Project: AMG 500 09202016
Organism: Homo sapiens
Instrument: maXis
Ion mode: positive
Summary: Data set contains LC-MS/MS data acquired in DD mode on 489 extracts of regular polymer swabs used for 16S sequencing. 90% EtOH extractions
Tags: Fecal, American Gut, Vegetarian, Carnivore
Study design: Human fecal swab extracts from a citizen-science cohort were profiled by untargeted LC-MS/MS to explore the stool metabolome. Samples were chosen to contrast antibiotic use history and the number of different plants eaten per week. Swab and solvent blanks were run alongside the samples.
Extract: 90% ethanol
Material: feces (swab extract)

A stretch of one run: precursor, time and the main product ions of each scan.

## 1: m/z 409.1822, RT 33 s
Mass;I(rel)
409.1825;1.000
407.1901;0.207
349.1893;0.027
364.1934;0.014
229.0037;0.011
178.0684;0.011
210.0453;0.011
327.6501;0.011
251.1084;0.010
238.0980;0.010
200.9198;0.010
244.9121;0.010
253.0398;0.010
275.9196;0.010
365.6675;0.010
389.1623;0.009
174.0904;0.009
196.9644;0.009
97.0643;0.009
128.0716;0.009
236.9918;0.009
262.1075;0.009
98.1006;0.009
266.9872;0.009
321.0862;0.009
357.2191;0.009
192.1029;0.008
228.1272;0.008
235.9766;0.008
83.0495;0.008
222.9546;0.008
283.0658;0.008
333.2516;0.007
178.9770;0.007
183.1398;0.007
309.0042;0.007

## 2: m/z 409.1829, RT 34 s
Mass;I(rel)
409.1834;1.000
407.1859;0.152
144.0797;0.011
349.1842;0.011
362.8245;0.010
220.0065;0.010
208.0746;0.009
363.1572;0.009
279.1674;0.009
357.0770;0.009
224.9808;0.009
372.7666;0.009
149.0241;0.008
351.8709;0.008
95.0498;0.008
166.0527;0.008
246.1181;0.008
207.0551;0.007
113.0964;0.007
288.8806;0.007
224.1310;0.007
349.0500;0.007
374.9198;0.007
151.9883;0.007
350.1772;0.007
123.0775;0.006
240.1025;0.006
284.8461;0.006
349.0743;0.006
134.9967;0.005
301.1477;0.005
367.0948;0.005

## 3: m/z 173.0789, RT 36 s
Mass;I(rel)
173.0790;1.000
86.0979;0.441
161.0123;0.336
92.0576;0.236
151.0501;0.236
167.9475;0.236
132.1039;0.214
156.1033;0.177
128.1049;0.173
120.9782;0.164
146.9964;0.164
167.9857;0.164
147.0104;0.150
162.0549;0.146
165.9740;0.141
150.0166;0.136
97.9966;0.132
142.0355;0.132
113.9645;0.127
155.9687;0.127
138.0084;0.123
127.9813;0.109
126.1015;0.082
131.9619;0.055

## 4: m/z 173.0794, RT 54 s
Mass;I(rel)
173.0768;1.000
86.0972;0.198
149.9660;0.109
150.0187;0.109
85.9445;0.101
149.9451;0.098
167.9483;0.095
97.0675;0.084
156.0862;0.078
148.9758;0.047

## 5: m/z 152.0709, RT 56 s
Mass;I(rel)
124.0385;1.000
152.0691;0.521
146.0319;0.120
98.9484;0.074
109.0981;0.061

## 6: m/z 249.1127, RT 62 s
Mass;I(rel)
249.1161;1.000
185.1237;0.246
193.0481;0.236
128.0622;0.196
186.1099;0.181
207.0576;0.181
232.0929;0.176
165.9523;0.161
93.0720;0.156
189.0413;0.151
119.0065;0.126
202.9325;0.126
241.0327;0.111
135.8686;0.095
185.9249;0.095

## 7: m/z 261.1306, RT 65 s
Mass;I(rel)
261.1310;1.000
165.0909;0.253
235.0655;0.158
162.0010;0.155
213.0470;0.155
225.2473;0.151
200.0928;0.144
181.1199;0.141
161.1087;0.130
248.1151;0.113
152.9521;0.109
236.0825;0.109
243.1263;0.109
91.0548;0.102
116.0700;0.102
179.1068;0.102
201.0238;0.102
236.9528;0.102
113.9619;0.099
244.0531;0.095
210.0153;0.092
224.0966;0.092
131.0480;0.077
192.9915;0.067

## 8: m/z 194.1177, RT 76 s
Mass;I(rel)
194.1162;1.000
133.1021;0.208
135.1143;0.131
135.0481;0.115
116.9862;0.090
134.9629;0.087
134.0626;0.071
186.9600;0.071
170.9805;0.068
141.9575;0.063
148.9816;0.055
111.0788;0.044

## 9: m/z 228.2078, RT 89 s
Mass;I(rel)
181.0777;1.000
199.0875;0.744
181.9481;0.381
154.0677;0.355
146.9647;0.278
121.1038;0.267
135.9454;0.249
155.0635;0.238
128.9535;0.223
204.9717;0.205
147.0974;0.176
133.1049;0.168
200.0938;0.165
163.1161;0.161
95.0560;0.154
169.0898;0.143
186.9366;0.143
186.9982;0.143
83.0216;0.139
151.9729;0.139
205.9694;0.136
97.1027;0.132
156.0643;0.132
207.0831;0.132
205.9181;0.128
144.9892;0.125
185.9287;0.117
167.0677;0.110
209.0722;0.110
209.1118;0.110
189.1001;0.103
122.1001;0.095
128.0578;0.092
203.9406;0.092
131.9740;0.084
128.9288;0.081

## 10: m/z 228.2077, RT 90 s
Mass;I(rel)
181.0758;1.000
154.0664;0.813
204.9649;0.417
199.0786;0.403
181.9599;0.396
216.0676;0.309
81.0686;0.273
145.0675;0.273
186.9615;0.273
152.0590;0.259
148.9812;0.252
196.9069;0.252
179.0630;0.245
210.1931;0.230
211.0448;0.223
139.0415;0.216
146.9615;0.216
163.0974;0.216
183.1463;0.216
117.9340;0.209
117.9799;0.194
155.0612;0.194
128.9557;0.173
153.9601;0.158
90.9489;0.122

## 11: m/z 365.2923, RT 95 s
Mass;I(rel)
183.1507;1.000
156.1391;0.638
184.1521;0.269
322.1104;0.096
83.0516;0.069
157.1418;0.065
162.0472;0.062
85.0662;0.060
129.0718;0.060
281.1136;0.060
285.8771;0.059
85.0998;0.056
266.0437;0.044
172.1394;0.043
355.2237;0.038
275.8925;0.037
302.2010;0.037
315.8983;0.037
182.1111;0.034
337.2083;0.032

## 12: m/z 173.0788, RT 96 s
Mass;I(rel)
173.0775;1.000
147.0747;0.291
145.0751;0.205
136.0708;0.137
150.0810;0.131
159.0812;0.122
154.0792;0.117
161.0136;0.103
148.9812;0.100
131.9290;0.097
124.9448;0.085
156.0358;0.083
82.9795;0.080
120.9796;0.071
149.9399;0.071

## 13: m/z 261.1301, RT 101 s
Mass;I(rel)
261.1287;1.000
239.0233;0.208
219.1074;0.168
177.0281;0.124
184.0744;0.107
207.0978;0.107
98.0944;0.101
238.9877;0.101
200.1965;0.091
221.0139;0.087
226.8740;0.081
237.9467;0.054

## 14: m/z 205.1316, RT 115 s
Mass;I(rel)
205.1303;1.000
178.1221;0.471
196.1337;0.094
181.0821;0.089
142.9704;0.073
83.0506;0.061
135.1104;0.059
181.9450;0.058
127.9680;0.056
163.9448;0.054
165.0903;0.049
172.0015;0.049
186.9578;0.048
199.9469;0.041
154.0079;0.025

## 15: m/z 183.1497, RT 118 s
Mass;I(rel)
156.1375;1.000
159.9680;0.738
183.1516;0.574
113.9644;0.512
131.9735;0.401
141.9577;0.306
97.9694;0.241
115.9791;0.110
154.9716;0.096
177.9821;0.084
128.9681;0.081
149.9794;0.081
150.9573;0.079
112.9610;0.074
160.9720;0.065
85.0624;0.060
135.9877;0.058
136.9516;0.048
114.9469;0.045
156.0623;0.039
102.9422;0.034

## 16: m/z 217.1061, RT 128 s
Mass;I(rel)
217.1059;1.000
173.1178;0.172
151.0228;0.145
84.0471;0.141
133.1038;0.135
144.0870;0.135
215.0268;0.114
149.0239;0.110
215.0850;0.110
95.0811;0.097
119.0529;0.083
166.9906;0.083
135.1120;0.079
173.0801;0.079
170.0576;0.065
172.9037;0.065

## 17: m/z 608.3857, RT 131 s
Mass;I(rel)
133.0859;1.000
591.3591;0.654
608.3828;0.513
89.0613;0.364
177.1118;0.288
592.3588;0.151
221.1386;0.119
280.0716;0.097
593.3453;0.095
283.1718;0.093
399.9515;0.093
358.0965;0.085
430.1461;0.085
90.0629;0.083
309.1944;0.083
410.1481;0.083
572.1332;0.081
134.0922;0.078
271.1208;0.078
162.0607;0.074
303.0416;0.074
593.3839;0.074
245.1375;0.070
321.8751;0.070
528.7059;0.070
576.0237;0.068
563.2544;0.066
311.2950;0.064
315.1334;0.064
373.0830;0.064
326.1110;0.062
333.9806;0.062
606.3038;0.062
267.1638;0.060
435.9904;0.060
353.2211;0.058

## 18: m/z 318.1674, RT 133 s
Mass;I(rel)
318.1678;1.000
193.0713;0.116
316.6669;0.116
163.0265;0.106
138.0480;0.093
316.1848;0.093
238.0971;0.089
316.1599;0.085
295.1454;0.081
89.0571;0.079
162.0675;0.079
247.1094;0.079
139.0367;0.077
271.1396;0.077
251.0763;0.073
135.0903;0.072
117.0600;0.070
137.0704;0.064
178.9194;0.062
183.1055;0.062
205.0968;0.058
256.0880;0.058
246.1367;0.056
146.0975;0.054
178.0139;0.054
185.0814;0.054
211.0904;0.050
116.0689;0.046
170.0597;0.046
177.1167;0.044
187.0803;0.044
200.0262;0.044
312.7084;0.041
293.9097;0.039
301.1595;0.039
210.9259;0.033

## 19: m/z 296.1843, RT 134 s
Mass;I(rel)
89.0603;1.000
133.0877;0.473
177.1110;0.423
102.0613;0.289
111.0705;0.229
134.0870;0.214
144.0908;0.204
77.0407;0.199
119.0877;0.189
164.1035;0.184
186.9021;0.179
90.0627;0.174
96.0865;0.164
240.8446;0.159
175.1198;0.154
131.0833;0.149
191.9419;0.149
133.0645;0.144
250.9650;0.144
85.0987;0.139
167.1154;0.139
206.0951;0.139
226.0718;0.139
149.0761;0.134
264.1411;0.124
269.0350;0.124
281.0935;0.124
239.0984;0.119
277.1087;0.085

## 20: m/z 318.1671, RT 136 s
Mass;I(rel)
318.1672;1.000
89.0617;0.269
133.0877;0.262
187.0840;0.148
241.0710;0.144
105.0590;0.138
213.9713;0.131
95.0836;0.128
102.0700;0.121
126.0213;0.121
195.0887;0.118
249.0367;0.115
267.8873;0.115
177.1174;0.111
205.0924;0.111
289.1429;0.108
118.9420;0.105
193.1286;0.105
198.0689;0.105
225.1634;0.105
231.0864;0.105
265.9061;0.102
107.0538;0.095
299.1254;0.092
300.1452;0.092
128.0131;0.089
207.0937;0.085
269.1425;0.085
197.1157;0.082
206.1002;0.082
282.1230;0.082
300.0802;0.082
144.0818;0.079
159.0898;0.079
183.0875;0.079
274.1269;0.079

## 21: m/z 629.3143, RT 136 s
Mass;I(rel)
629.3144;1.000
627.3210;0.852
569.3293;0.097
386.0984;0.055
627.2484;0.046
451.8029;0.041
371.4040;0.038
564.0023;0.035
387.1125;0.032
183.0616;0.032
385.0860;0.030
406.0815;0.030
150.9787;0.029
135.0538;0.029
263.0764;0.029
468.4941;0.029
507.0062;0.029
160.0607;0.027
182.0814;0.026
208.0056;0.026
626.8448;0.026

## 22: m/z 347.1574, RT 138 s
Mass;I(rel)
347.1621;1.000
204.0672;0.196
345.1939;0.163
182.0569;0.129
226.0892;0.129
147.0387;0.101
187.0800;0.093
98.0606;0.088
296.1571;0.081
148.1001;0.079
221.1171;0.077
89.0618;0.070
96.0436;0.070
84.0835;0.068
309.0689;0.068
343.1501;0.068
212.0802;0.066
138.9827;0.065
193.0154;0.065
125.1004;0.063
176.9554;0.063
241.0930;0.063
245.0641;0.063
345.1558;0.063
143.0287;0.061
173.0121;0.061
208.1250;0.061
133.0852;0.059
189.0986;0.059
288.1765;0.059
143.0159;0.057
184.0690;0.057
259.9814;0.057
229.0012;0.054
300.1597;0.054
328.1750;0.054

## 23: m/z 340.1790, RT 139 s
Mass;I(rel)
340.1786;1.000
164.0699;0.104
89.0612;0.100
182.0822;0.048
144.0758;0.045
177.1119;0.045
133.0841;0.043
80.0511;0.039
318.0936;0.038
157.0833;0.036
242.0452;0.036
135.1209;0.034
218.1000;0.032
102.0678;0.029
278.1073;0.029
118.0631;0.028
338.1693;0.027
245.0751;0.027
134.0917;0.026
146.0952;0.026
123.0822;0.024
144.0997;0.024
147.0664;0.024
226.1324;0.024
303.0996;0.024
213.9197;0.023
269.0839;0.023
90.0606;0.022
277.1986;0.022
230.0855;0.022
87.0434;0.021
111.0731;0.021
124.0799;0.021
163.0501;0.021
184.1274;0.021
191.1753;0.021

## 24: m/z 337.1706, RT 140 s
Mass;I(rel)
337.1700;1.000
145.0177;0.244
133.0886;0.230
251.0716;0.214
283.1709;0.204
144.0773;0.164
166.0858;0.151
89.0609;0.149
277.0987;0.143
163.0214;0.123
321.1270;0.123
335.1758;0.113
188.1027;0.107
207.0574;0.103
174.0753;0.099
293.1415;0.097
315.1555;0.097
237.1726;0.093
224.1273;0.091
201.0107;0.083
143.0694;0.081
233.0719;0.081
221.1400;0.079
154.0665;0.071
181.0400;0.069
199.0495;0.069
148.0594;0.067
152.0734;0.067
116.0571;0.065
127.0562;0.065
163.0519;0.065
170.0990;0.065
171.1149;0.065
266.8992;0.065
274.1474;0.065
303.1449;0.065

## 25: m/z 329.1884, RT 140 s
Mass;I(rel)
89.0581;1.000
144.0774;0.335
177.1099;0.274
194.0927;0.269
192.9999;0.250
133.0895;0.241
148.0099;0.241
166.0905;0.241
183.0317;0.231
195.1015;0.226
263.9146;0.222
178.1634;0.217
104.9977;0.208
132.9642;0.208
97.0642;0.198
125.0769;0.198
190.0534;0.193
253.0643;0.193
304.9936;0.179
113.0678;0.175
84.0826;0.170
296.0841;0.170
186.9754;0.165
214.0254;0.165
292.1400;0.160
135.0910;0.156
264.9143;0.156
123.0494;0.151
130.0602;0.151
91.0612;0.146
257.8414;0.146
105.0339;0.141
191.1388;0.141
202.1045;0.141
149.0360;0.137
221.1360;0.137

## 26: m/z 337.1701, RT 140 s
Mass;I(rel)
337.1672;1.000
207.0539;0.171
133.0840;0.164
163.0263;0.146
89.0591;0.139
165.0496;0.111
188.1039;0.100
251.0776;0.100
90.0621;0.086
293.1606;0.085
272.1761;0.083
148.0630;0.081
189.0488;0.079
260.0987;0.079
210.1125;0.076
335.1083;0.074
177.1095;0.072
222.2598;0.069
279.0016;0.069
103.0755;0.067
154.0937;0.067
205.1050;0.067
188.0636;0.063
79.0553;0.062
96.0140;0.062
123.1189;0.062
194.0850;0.062
245.1043;0.062
190.9561;0.060
299.1839;0.058
126.0892;0.056
166.0873;0.056
204.0893;0.056
209.0492;0.056
217.0890;0.055
273.1890;0.055

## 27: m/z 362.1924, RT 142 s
Mass;I(rel)
362.1918;1.000
89.0598;0.091
133.0860;0.051
144.0792;0.049
233.0710;0.040
208.0630;0.027
233.9884;0.025
129.0344;0.022
124.0813;0.021
360.1889;0.020
161.1303;0.020
189.1345;0.018
205.0130;0.017
321.6776;0.017
247.2472;0.017
173.1196;0.016
251.0746;0.016
165.1093;0.016
222.1401;0.016
353.1365;0.016
80.0559;0.016
273.1461;0.015
166.0782;0.015
321.1314;0.015
343.0810;0.015
177.1095;0.014
152.1020;0.014
360.1057;0.014
86.0990;0.014
165.0536;0.014
224.1368;0.014
259.1256;0.014
359.6871;0.014

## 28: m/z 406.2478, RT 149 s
Mass;I(rel)
89.0606;1.000
133.0860;0.708
177.1120;0.400
404.2014;0.374
102.0677;0.230
155.1005;0.182
80.0583;0.137
111.0747;0.135
124.0793;0.100
206.8766;0.089
146.0933;0.083
134.0853;0.082
109.0591;0.071
95.0397;0.061
130.0641;0.060
142.0912;0.060
287.1318;0.056
325.1087;0.055
113.0593;0.054
327.1995;0.054
295.0257;0.052
403.7042;0.051
178.1146;0.049
196.1168;0.049
190.1141;0.045
178.9815;0.044
243.1134;0.044
150.0560;0.043
266.1558;0.043
120.0801;0.042
159.1248;0.042
83.0713;0.041
174.0512;0.040
203.0811;0.040
235.1314;0.040
338.1985;0.039

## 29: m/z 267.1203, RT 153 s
Mass;I(rel)
267.1192;1.000
178.0195;0.173
164.1027;0.164
143.0038;0.131
126.9563;0.122
248.1499;0.122
107.0873;0.104
141.0682;0.104
103.0541;0.102
169.0487;0.102
207.1326;0.096
239.0977;0.093
220.2194;0.090
130.0741;0.087
265.1576;0.084
157.1222;0.078
234.0941;0.078
224.9543;0.072
118.0605;0.069
264.9366;0.060
191.0973;0.036

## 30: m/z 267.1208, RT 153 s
Mass;I(rel)
267.1197;1.000
265.1792;0.169
265.1352;0.138
121.0269;0.135
107.0845;0.132
161.0570;0.129
221.9997;0.129
116.0100;0.125
201.1262;0.122
249.1423;0.116
182.1185;0.113
133.1002;0.103
208.1212;0.100
147.1150;0.097
165.1248;0.097
97.0993;0.091
128.0623;0.088
250.1687;0.085
265.2512;0.081
243.0681;0.078
231.0759;0.063
159.0805;0.060
212.0157;0.060
